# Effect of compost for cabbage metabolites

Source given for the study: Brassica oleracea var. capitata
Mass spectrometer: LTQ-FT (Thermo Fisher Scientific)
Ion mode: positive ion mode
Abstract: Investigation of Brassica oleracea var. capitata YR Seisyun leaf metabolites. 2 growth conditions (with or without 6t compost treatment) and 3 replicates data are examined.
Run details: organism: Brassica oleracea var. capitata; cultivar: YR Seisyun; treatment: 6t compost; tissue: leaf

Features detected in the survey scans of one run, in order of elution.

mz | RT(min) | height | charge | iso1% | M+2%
274.006 | 13.38 | 8.7e3 | - | - | -
1148.758 | 13.38 | 8.2e3 | - | - | -
195.087 | 13.41 | 1.0e4 | - | - | -
189.017 | 13.41 | 7.8e3 | - | - | -
269.088 | 13.50 | 1.9e4 | - | - | -
308.269 | 13.50 | 9.8e3 | - | - | -
266.232 | 13.53 | 3.9e4 | - | - | -
508.148 | 13.57 | 2.3e4 | - | - | -
236.184 | 13.60 | 4.0e4 | - | - | -
224.185 | 13.60 | 1.4e4 | - | - | -
470.356 | 13.67 | 2.4e4 | - | - | -
308.000 | 13.67 | 8.7e3 | - | - | -
308.269 | 13.67 | 8.0e3 | - | - | -
613.211 | 13.67 | 7.5e3 | - | - | -
325.137 | 13.72 | 4.2e4 | - | - | -
360.132 | 13.72 | 4.0e4 | - | - | -
325.132 | 13.72 | 2.4e4 | - | - | -
381.035 | 13.72 | 1.8e4 | - | - | -
495.113 | 13.72 | 9.6e3 | - | - | -
195.087 | 13.72 | 9.1e3 | - | - | -
469.347 | 13.72 | 7.5e3 | - | - | -
294.263 | 13.75 | 1.2e4 | - | - | -
382.029 | 13.75 | 1.2e4 | - | - | -
442.096 | 13.82 | 1.9e4 | - | - | -
249.206 | 13.82 | 1.5e4 | - | - | -
328.160 | 13.85 | 3.0e4 | - | - | -
551.853 | 13.88 | 1.4e4 | - | - | -
425.071 | 13.97 | 1.6e4 | - | - | -
382.029 | 13.97 | 1.6e4 | - | - | -
198.185 | 13.97 | 1.0e4 | - | - | -
1119.650 | 13.97 | 8.7e3 | - | - | -
224.185 | 14.00 | 1.8e4 | - | - | -
274.006 | 14.03 | 8.3e3 | - | - | -
378.026 | 14.07 | 4.2e4 | - | - | -
610.296 | 14.07 | 1.3e4 | - | - | -
188.020 | 14.07 | 1.0e4 | - | - | -
391.283 | 14.07 | 7.8e3 | - | - | -
189.017 | 14.10 | 8.7e3 | - | - | -
324.207 | 14.15 | 1.5e4 | - | - | -
425.071 | 14.18 | 3.2e4 | - | - | -
